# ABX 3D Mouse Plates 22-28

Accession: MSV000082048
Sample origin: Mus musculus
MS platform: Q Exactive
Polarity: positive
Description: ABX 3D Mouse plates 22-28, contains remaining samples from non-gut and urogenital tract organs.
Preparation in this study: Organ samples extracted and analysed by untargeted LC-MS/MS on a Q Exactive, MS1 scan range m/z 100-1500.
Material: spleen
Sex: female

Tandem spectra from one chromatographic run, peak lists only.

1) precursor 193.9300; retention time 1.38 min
m/z 135.0441[100]  58.0657[29]  193.9300[15]  188.9250[14]  170.9141[6]  164.9845[2]  107.0493[2]  73.8762[1].

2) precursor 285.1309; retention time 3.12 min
m/z 285.1305[100]  240.0657[3]  70.0654[3]  72.0809[2]  242.0654[2]  224.9182[2]  80.9860[2].

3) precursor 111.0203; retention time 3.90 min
m/z 88.0043[100]  97.0096[45]  89.0020[22]  70.9421[16]  70.9582[15]  87.0042[13]  98.0073[10]  69.9343[7]  88.9685[6]  88.9524[5]  55.0547[4]  55.9349[3]  78.9993[3]  69.0701[2]  70.0655[1]  93.0700[1]  77.9990[1]  83.0604[1].

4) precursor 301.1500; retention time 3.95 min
m/z 301.1542[100]  269.1293[12]  271.1441[4]  255.1111[3]  240.1590[3]  177.8944[3]  57.9031[2]  63.0313[2].

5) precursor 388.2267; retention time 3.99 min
m/z 210.1852[100]  388.2264[44]  268.1716[35]  251.1469[22]  97.0107[13]  179.0492[6]  240.1958[4]  300.7533[4]  379.1219[4]  81.0699[4].

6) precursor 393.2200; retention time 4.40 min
m/z 393.2247[100]  375.2154[38]  357.2047[17]  303.1927[3]  349.1977[3]  386.7356[3]  353.0715[3]  370.0794[3]  291.7070[3].

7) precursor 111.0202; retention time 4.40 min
m/z 88.0043[100]  97.0096[37]  89.0020[21]  87.0041[11]  70.9582[9]  98.0073[8]  70.9421[6]  88.9685[4]  69.9343[3]  88.9524[3]  78.9991[2]  77.9989[2]  57.9353[2]  55.9349[2]  106.0147[1].

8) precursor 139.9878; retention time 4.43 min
m/z 116.9720[100]  57.9353[18]  74.0967[9]  98.9613[7]  56.9653[6]  139.9883[4]  67.9352[3]  72.9374[2]  117.9758[1]  113.9635[1].

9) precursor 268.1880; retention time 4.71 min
m/z 250.1779[100]  268.1882[96]  254.1050[32]  226.1108[8]  251.1799[5]  221.9068[4]  244.9823[3]  260.1525[3].

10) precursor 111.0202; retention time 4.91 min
m/z 88.0043[100]  97.0096[38]  89.0020[23]  87.0042[18]  98.0072[8]  70.9422[8]  70.9582[7]  77.9989[3]  78.9990[3]  88.9685[3]  69.9343[2]  88.9524[2]  106.0149[2]  96.0093[2]  57.9353[1].

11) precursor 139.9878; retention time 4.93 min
m/z 116.9719[100]  57.9353[19]  98.9613[7]  74.0967[5]  56.9653[5]  139.9880[4]  72.9374[2]  67.9352[1]  113.9638[1]  56.9427[1]  75.9454[1].

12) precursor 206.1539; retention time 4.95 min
m/z 115.9641[100]  206.1540[71]  122.0600[47]  133.9750[25]  184.0018[6]  165.9910[6]  116.0525[6]  100.1383[3]  116.9720[3].
